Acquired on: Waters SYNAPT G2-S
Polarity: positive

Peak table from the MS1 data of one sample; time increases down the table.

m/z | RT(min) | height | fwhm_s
255.103 | 6.20 | 3.2e3 | 16
119.086 | 6.20 | 3.1e3 | 75
133.065 | 6.20 | 2.8e3 | 21
129.069 | 6.20 | 2.5e3 | 92
179.143 | 6.20 | 2.2e3 | 33
239.164 | 6.20 | 2.0e3 | 42
449.181 | 6.20 | 2.0e3 | 25
471.220 | 6.20 | 1.6e3 | 33
253.157 | 6.20 | 1.4e3 | 49
303.157 | 6.26 | 3.0e3 | 41
167.107 | 6.26 | 2.9e3 | 34
429.173 | 6.26 | 2.7e3 | 34
383.203 | 6.26 | 2.2e3 | 29
139.112 | 6.26 | 2.2e3 | 33
233.154 | 6.26 | 2.0e3 | 82
163.149 | 6.26 | 2.0e3 | 87
121.066 | 6.26 | 1.6e3 | 66
393.188 | 6.26 | 1.5e3 | 50
527.245 | 6.26 | 1.5e3 | 46
327.178 | 6.26 | 1.2e3 | 29
107.050 | 6.26 | 8.2e2 | 29
177.128 | 6.32 | 3.4e3 | 29
159.117 | 6.32 | 3.4e3 | 80
118.066 | 6.32 | 3.0e3 | 80
141.070 | 6.32 | 1.7e3 | 80
205.123 | 6.32 | 1.6e3 | 75
175.149 | 6.32 | 1.6e3 | 80
307.152 | 6.32 | 1.5e3 | 83
197.132 | 6.32 | 1.3e3 | 71
275.201 | 6.32 | 1.3e3 | 75
271.169 | 6.32 | 1.1e3 | 25
279.121 | 6.32 | 1.0e3 | 41
342.227 | 6.40 | 3.0e3 | 21
189.091 | 6.40 | 2.3e3 | 70
289.180 | 6.40 | 2.2e3 | 24
259.132 | 6.40 | 2.0e3 | 63
493.167 | 6.40 | 1.8e3 | 25
231.175 | 6.40 | 1.1e3 | 78
152.062 | 6.40 | 1.1e3 | 58
305.173 | 6.46 | 2.8e3 | 21
128.062 | 6.46 | 2.6e3 | 51
351.214 | 6.46 | 2.5e3 | 34
441.174 | 6.46 | 2.2e3 | 21
335.147 | 6.46 | 2.2e3 | 25
263.127 | 6.46 | 2.2e3 | 54
147.081 | 6.46 | 2.1e3 | 50
303.121 | 6.46 | 1.9e3 | 38
335.222 | 6.46 | 1.9e3 | 25
273.185 | 6.46 | 1.7e3 | 75
172.976 | 6.46 | 1.7e3 | 90
249.148 | 6.46 | 1.5e3 | 75
323.147 | 6.46 | 1.5e3 | 33
229.158 | 6.46 | 1.3e3 | 83
327.161 | 6.46 | 1.2e3 | 38
451.158 | 6.54 | 3.3e3 | 34
247.169 | 6.54 | 3.3e3 | 63
395.205 | 6.54 | 3.3e3 | 25
323.184 | 6.54 | 3.3e3 | 50
427.194 | 6.54 | 2.7e3 | 29
301.141 | 6.54 | 2.7e3 | 41
187.113 | 6.54 | 2.3e3 | 50
259.168 | 6.54 | 2.2e3 | 38
377.195 | 6.54 | 2.1e3 | 62
333.169 | 6.54 | 1.9e3 | 51
243.138 | 6.54 | 1.9e3 | 29
173.097 | 6.54 | 1.9e3 | 33
319.241 | 6.54 | 1.8e3 | 38
325.199 | 6.54 | 1.8e3 | 58
165.070 | 6.54 | 1.7e3 | 58
189.128 | 6.54 | 1.6e3 | 87
163.112 | 6.54 | 1.5e3 | 54
191.144 | 6.54 | 1.4e3 | 78
353.230 | 6.54 | 1.2e3 | 46
331.189 | 6.54 | 1.1e3 | 58
277.216 | 6.60 | 3.2e3 | 24
143.087 | 6.60 | 3.1e3 | 21
245.153 | 6.60 | 2.9e3 | 38
157.102 | 6.60 | 1.8e3 | 66
333.206 | 6.60 | 1.8e3 | 42
291.195 | 6.60 | 1.1e3 | 58
339.178 | 6.68 | 3.1e3 | 45
353.156 | 6.68 | 3.0e3 | 17
391.284 | 6.68 | 2.8e3 | 38
377.230 | 6.68 | 2.5e3 | 49
203.180 | 6.68 | 2.4e3 | 24
307.189 | 6.68 | 2.3e3 | 37
349.161 | 6.68 | 2.3e3 | 29
291.158 | 6.68 | 1.8e3 | 46
315.195 | 6.68 | 1.4e3 | 29
361.199 | 6.68 | 1.2e3 | 37
293.210 | 6.68 | 8.3e2 | 71
193.122 | 6.74 | 3.3e3 | 29
219.138 | 6.74 | 3.1e3 | 66
481.203 | 6.74 | 2.8e3 | 41
373.199 | 6.74 | 2.8e3 | 17
149.133 | 6.74 | 2.7e3 | 53
384.274 | 6.74 | 2.4e3 | 25
539.281 | 6.74 | 2.0e3 | 25
407.204 | 6.74 | 1.9e3 | 50
310.203 | 6.74 | 1.3e3 | 41
175.112 | 6.80 | 3.3e3 | 29
483.219 | 6.80 | 3.1e3 | 45
277.178 | 6.80 | 2.3e3 | 38
553.261 | 6.80 | 2.3e3 | 54
409.220 | 6.80 | 2.1e3 | 66
203.107 | 6.80 | 2.1e3 | 33
351.178 | 6.80 | 1.9e3 | 37
335.184 | 6.80 | 1.6e3 | 86
309.204 | 6.80 | 1.4e3 | 42
227.180 | 6.80 | 1.1e3 | 54
375.213 | 6.80 | 9.9e2 | 54
301.180 | 6.88 | 3.1e3 | 20
349.199 | 6.88 | 3.1e3 | 58
509.235 | 6.88 | 3.1e3 | 20
309.168 | 6.88 | 2.6e3 | 58
375.177 | 6.88 | 2.3e3 | 37
251.201 | 6.88 | 2.0e3 | 17
261.185 | 6.88 | 1.6e3 | 49
341.193 | 6.88 | 1.6e3 | 34
337.199 | 6.88 | 1.6e3 | 50
233.191 | 6.88 | 1.3e3 | 22
425.216 | 6.88 | 1.2e3 | 24
381.225 | 6.88 | 1.1e3 | 32
379.246 | 6.88 | 1.1e3 | 32
455.225 | 6.94 | 2.5e3 | 32
355.208 | 6.94 | 1.7e3 | 37
263.200 | 6.94 | 9.1e2 | 32
301.075 | 6.94 | 8.5e2 | 41
525.266 | 6.94 | 7.2e2 | 34
173.133 | 7.03 | 2.7e3 | 80
449.253 | 7.03 | 2.4e3 | 24
347.184 | 7.03 | 2.1e3 | 49
395.240 | 7.03 | 1.9e3 | 73
213.164 | 7.03 | 1.8e3 | 66
166.085 | 7.03 | 1.0e3 | 29
251.164 | 7.08 | 2.9e3 | 25
463.193 | 7.08 | 1.8e3 | 46
523.250 | 7.08 | 9.2e2 | 34
465.283 | 7.08 | 8.3e2 | 37
481.240 | 7.08 | 7.1e2 | 25
321.207 | 7.08 | 6.2e2 | 28
365.230 | 7.08 | 4.9e2 | 32
283.172 | 7.17 | 3.1e3 | 15
321.257 | 7.17 | 2.1e3 | 29
140.069 | 7.17 | 1.6e3 | 98
259.171 | 7.17 | 1.3e3 | 20
493.238 | 7.17 | 7.8e2 | 17
437.253 | 7.22 | 2.9e3 | 17
467.225 | 7.22 | 2.2e3 | 20
419.240 | 7.22 | 1.6e3 | 42
337.236 | 7.22 | 1.6e3 | 24
469.204 | 7.22 | 1.5e3 | 37
471.257 | 7.22 | 1.3e3 | 28
301.155 | 7.22 | 1.2e3 | 25
533.311 | 7.28 | 3.0e3 | 20
523.288 | 7.28 | 2.3e3 | 25
439.230 | 7.28 | 1.5e3 | 24
491.262 | 7.28 | 1.2e3 | 17
143.959 | 7.28 | 6.8e2 | 17
343.173 | 7.28 | 5.8e2 | 24
495.256 | 7.36 | 2.9e3 | 25
469.240 | 7.36 | 2.5e3 | 37
371.166 | 7.36 | 1.1e3 | 33
635.377 | 7.36 | 9.2e2 | 21
289.216 | 7.36 | 4.5e2 | 21
144.993 | 7.36 | 4.4e2 | 28
319.192 | 7.42 | 2.2e3 | 24
271.188 | 7.42 | 1.7e3 | 12
519.255 | 7.42 | 1.4e3 | 20
483.256 | 7.42 | 1.2e3 | 28
281.187 | 7.42 | 1.0e3 | 16
133.102 | 7.42 | 8.4e2 | 20
481.278 | 7.42 | 7.4e2 | 20
421.256 | 7.42 | 6.8e2 | 57
463.263 | 7.42 | 6.8e2 | 25
419.205 | 7.50 | 1.8e3 | 16
507.256 | 7.50 | 1.7e3 | 23
117.960 | 7.50 | 9.0e2 | 124
203.144 | 7.50 | 6.3e2 | 16
441.185 | 7.50 | 5.1e2 | 20
112.967 | 7.50 | 3.4e2 | 76
405.224 | 7.56 | 2.6e3 | 20
237.148 | 7.56 | 2.6e3 | 25
537.303 | 7.56 | 2.3e3 | 28
195.088 | 7.56 | 5.4e2 | 134
182.060 | 7.56 | 4.8e2 | 15
361.236 | 7.56 | 3.5e2 | 25
495.292 | 7.56 | 2.9e2 | 20
149.023 | 7.56 | 2.7e2 | 23
251.128 | 7.64 | 2.4e3 | 36
317.173 | 7.64 | 1.4e3 | 32
357.203 | 7.69 | 1.1e3 | 33
247.167 | 7.69 | 4.9e2 | 68
101.959 | 7.69 | 3.4e2 | 36
407.280 | 7.69 | 2.2e2 | 20
367.209 | 7.75 | 2.2e3 | 23
350.254 | 7.75 | 2.1e3 | 31
184.888 | 7.75 | 7.0e2 | 68
130.050 | 7.75 | 2.6e2 | 40
136.049 | 7.75 | 2.3e2 | 36
130.067 | 7.83 | 2.7e2 | 28
337.199 | 7.83 | 2.5e2 | 48
109.077 | 7.83 | 2.4e2 | 36
245.100 | 7.89 | 3.0e2 | 28
519.327 | 7.89 | 2.4e2 | 24
285.204 | 7.97 | 1.9e3 | 13
186.185 | 7.97 | 3.5e2 | 20
101.965 | 7.97 | 3.2e2 | 76
140.962 | 7.97 | 2.4e2 | 31
243.121 | 7.97 | 2.4e2 | 64
337.235 | 8.02 | 1.9e3 | 16
345.204 | 8.02 | 6.7e2 | 16
267.195 | 8.02 | 3.5e2 | 28
257.137 | 8.02 | 3.3e2 | 35
449.286 | 8.02 | 2.7e2 | 35
145.955 | 8.02 | 2.6e2 | 36
493.224 | 8.02 | 2.3e2 | 28
307.188 | 8.10 | 2.2e3 | 15
115.965 | 8.10 | 2.2e3 | 148
351.213 | 8.10 | 7.1e2 | 28
195.090 | 8.10 | 4.1e2 | 36
158.097 | 8.10 | 3.2e2 | 52
283.225 | 8.10 | 2.6e2 | 40
100.958 | 8.16 | 2.7e3 | 146
141.984 | 8.16 | 2.2e3 | 133
102.955 | 8.16 | 5.5e2 | 101
137.966 | 8.16 | 3.6e2 | 41
268.300 | 8.16 | 3.5e2 | 20
295.226 | 8.16 | 2.4e2 | 20
245.098 | 8.16 | 2.2e2 | 16
226.162 | 8.16 | 1.5e2 | 20
354.284 | 8.22 | 4.3e2 | 20
175.133 | 8.22 | 3.0e2 | 25
241.178 | 8.30 | 2.8e3 | 24
249.184 | 8.30 | 1.3e3 | 20
401.150 | 8.30 | 5.7e2 | 76
367.246 | 8.30 | 5.7e2 | 15
140.997 | 8.30 | 4.6e2 | 48
215.890 | 8.30 | 3.4e2 | 63
149.024 | 8.30 | 3.0e2 | 16
280.098 | 8.30 | 2.9e2 | 31
215.090 | 8.30 | 2.1e2 | 36
286.311 | 8.35 | 3.2e3 | 16
321.203 | 8.35 | 8.3e2 | 20
325.199 | 8.35 | 5.0e2 | 31
273.093 | 8.35 | 4.8e2 | 31
138.981 | 8.35 | 3.5e2 | 44
317.206 | 8.35 | 2.8e2 | 36
182.963 | 8.35 | 2.6e2 | 40
437.346 | 8.35 | 2.4e2 | 28
337.322 | 8.35 | 2.1e2 | 20
305.210 | 8.35 | 1.9e2 | 36
385.178 | 8.43 | 1.6e3 | 40
132.056 | 8.43 | 4.0e2 | 70
110.072 | 8.43 | 1.8e2 | 41
100.511 | 8.49 | 9.5e2 | 36
126.961 | 8.49 | 8.3e2 | 68
181.072 | 8.49 | 6.0e2 | 138
311.125 | 8.49 | 3.5e2 | 71
224.030 | 8.49 | 3.2e2 | 28
242.925 | 8.49 | 2.6e2 | 16
124.965 | 8.57 | 1.6e3 | 117
263.197 | 8.57 | 7.5e2 | 25
158.964 | 8.57 | 3.2e2 | 59
289.176 | 8.57 | 2.3e2 | 28
109.102 | 8.57 | 2.1e2 | 23
379.245 | 8.63 | 7.0e2 | 16
383.309 | 8.63 | 4.1e2 | 35
269.208 | 8.68 | 2.7e3 | 20
313.235 | 8.68 | 1.2e3 | 20
581.338 | 8.76 | 2.8e3 | 25
517.333 | 8.76 | 1.7e3 | 20
279.194 | 8.76 | 1.5e3 | 20
610.357 | 8.76 | 1.4e3 | 13
421.231 | 8.76 | 1.1e3 | 21
177.113 | 8.76 | 5.1e2 | 45
167.986 | 8.76 | 3.1e2 | 76
669.380 | 8.82 | 2.0e3 | 20
149.024 | 8.82 | 1.4e3 | 12
277.215 | 8.82 | 1.0e3 | 17
639.381 | 8.90 | 3.2e3 | 12
625.354 | 8.90 | 2.8e3 | 17
589.318 | 8.90 | 1.0e3 | 17
588.344 | 8.90 | 5.1e2 | 32
504.826 | 8.96 | 1.9e3 | 12
349.234 | 8.96 | 7.3e2 | 12
230.140 | 8.96 | 5.4e2 | 44
541.319 | 8.96 | 4.9e2 | 21
319.224 | 8.96 | 4.8e2 | 45
243.884 | 8.96 | 4.0e2 | 96
766.529 | 9.04 | 2.3e3 | 20
327.251 | 9.04 | 1.8e3 | 20
345.238 | 9.04 | 1.5e3 | 17
291.229 | 9.04 | 1.3e3 | 24
550.431 | 9.10 | 1.5e3 | 20
663.461 | 9.10 | 7.0e2 | 44
707.486 | 9.10 | 6.4e2 | 17
482.314 | 9.10 | 6.3e2 | 15
363.250 | 9.16 | 2.9e3 | 15
350.266 | 9.16 | 2.1e3 | 20
619.438 | 9.16 | 1.7e3 | 12
321.241 | 9.16 | 1.0e3 | 25
343.222 | 9.16 | 8.3e2 | 37
366.240 | 9.16 | 8.3e2 | 17
492.301 | 9.16 | 6.7e2 | 25
174.090 | 9.16 | 4.4e2 | 129
309.204 | 9.24 | 2.1e3 | 13
399.214 | 9.24 | 8.5e2 | 25
307.224 | 9.24 | 4.9e2 | 25
487.359 | 9.30 | 1.7e3 | 33
305.246 | 9.30 | 1.4e3 | 17
443.297 | 9.30 | 1.1e3 | 24
350.254 | 9.30 | 5.5e2 | 108
120.081 | 9.30 | 3.5e2 | 57
229.156 | 9.30 | 3.3e2 | 53
517.371 | 9.38 | 2.5e3 | 17
443.334 | 9.38 | 2.4e3 | 28
491.297 | 9.38 | 1.4e3 | 17
413.232 | 9.38 | 6.8e2 | 17
327.250 | 9.38 | 5.5e2 | 45
153.067 | 9.38 | 4.7e2 | 57
242.848 | 9.38 | 4.0e2 | 65
251.046 | 9.38 | 3.8e2 | 28
261.147 | 9.38 | 3.8e2 | 40
104.072 | 9.38 | 3.5e2 | 108
258.822 | 9.38 | 3.1e2 | 77
557.094 | 9.43 | 1.8e3 | 20
403.244 | 9.43 | 1.7e3 | 12
536.162 | 9.43 | 9.4e2 | 20
239.089 | 9.43 | 7.8e2 | 191
207.111 | 9.43 | 6.7e2 | 166
407.276 | 9.43 | 6.7e2 | 29
622.468 | 9.43 | 6.4e2 | 24
152.023 | 9.43 | 5.2e2 | 105
541.120 | 9.43 | 5.1e2 | 20
164.930 | 9.43 | 4.4e2 | 57
532.383 | 9.43 | 3.9e2 | 24
310.204 | 9.43 | 3.7e2 | 32
114.092 | 9.43 | 3.4e2 | 158
339.252 | 9.43 | 3.3e2 | 40
327.100 | 9.51 | 2.9e3 | 25
343.132 | 9.51 | 2.3e3 | 37
187.127 | 9.51 | 1.4e3 | 109
445.169 | 9.51 | 1.1e3 | 12
647.470 | 9.51 | 1.0e3 | 17
343.075 | 9.51 | 8.6e2 | 15
220.113 | 9.51 | 7.7e2 | 130
379.113 | 9.51 | 7.6e2 | 20
391.281 | 9.51 | 6.4e2 | 32
382.316 | 9.51 | 5.4e2 | 220
226.159 | 9.51 | 5.3e2 | 262
351.251 | 9.51 | 5.3e2 | 24
706.530 | 9.51 | 2.9e2 | 25
399.308 | 9.57 | 3.1e3 | 28
373.233 | 9.57 | 1.8e3 | 17
371.255 | 9.57 | 1.7e3 | 12
471.328 | 9.57 | 1.6e3 | 12
457.349 | 9.57 | 1.0e3 | 20
359.108 | 9.57 | 9.2e2 | 20
413.321 | 9.57 | 8.2e2 | 20
319.261 | 9.57 | 6.5e2 | 28
136.049 | 9.57 | 6.0e2 | 70
488.364 | 9.57 | 5.2e2 | 24
399.247 | 9.57 | 4.8e2 | 64
411.119 | 9.57 | 3.9e2 | 37
255.122 | 9.57 | 3.9e2 | 42
274.171 | 9.57 | 3.8e2 | 32
705.525 | 9.57 | 3.0e2 | 24
256.264 | 9.63 | 2.9e3 | 15
185.116 | 9.63 | 9.8e2 | 37
241.178 | 9.63 | 8.0e2 | 37
350.266 | 9.63 | 7.7e2 | 40
547.360 | 9.63 | 7.1e2 | 17
333.276 | 9.63 | 5.6e2 | 28
365.106 | 9.63 | 5.2e2 | 42
326.376 | 9.63 | 5.1e2 | 61
277.103 | 9.63 | 3.4e2 | 40
284.817 | 9.63 | 3.3e2 | 60
305.156 | 9.63 | 3.1e2 | 61
128.955 | 9.63 | 3.0e2 | 93
377.177 | 9.63 | 2.9e2 | 40
166.085 | 9.71 | 1.6e3 | 130
282.279 | 9.71 | 1.6e3 | 17
359.104 | 9.71 | 1.1e3 | 37
369.262 | 9.71 | 9.6e2 | 20
609.360 | 9.71 | 5.8e2 | 33
623.376 | 9.71 | 5.6e2 | 40
360.362 | 9.71 | 4.5e2 | 116
335.256 | 9.71 | 4.3e2 | 33
285.130 | 9.71 | 4.2e2 | 32
293.173 | 9.71 | 3.9e2 | 50
362.763 | 9.71 | 3.4e2 | 32
269.208 | 9.71 | 3.2e2 | 20
164.107 | 9.71 | 3.2e2 | 64
236.999 | 9.71 | 3.1e2 | 65
381.260 | 9.71 | 2.9e2 | 28
282.222 | 9.77 | 2.6e3 | 33
184.889 | 9.77 | 2.6e3 | 93
360.244 | 9.77 | 1.2e3 | 262
236.168 | 9.77 | 8.0e2 | 198
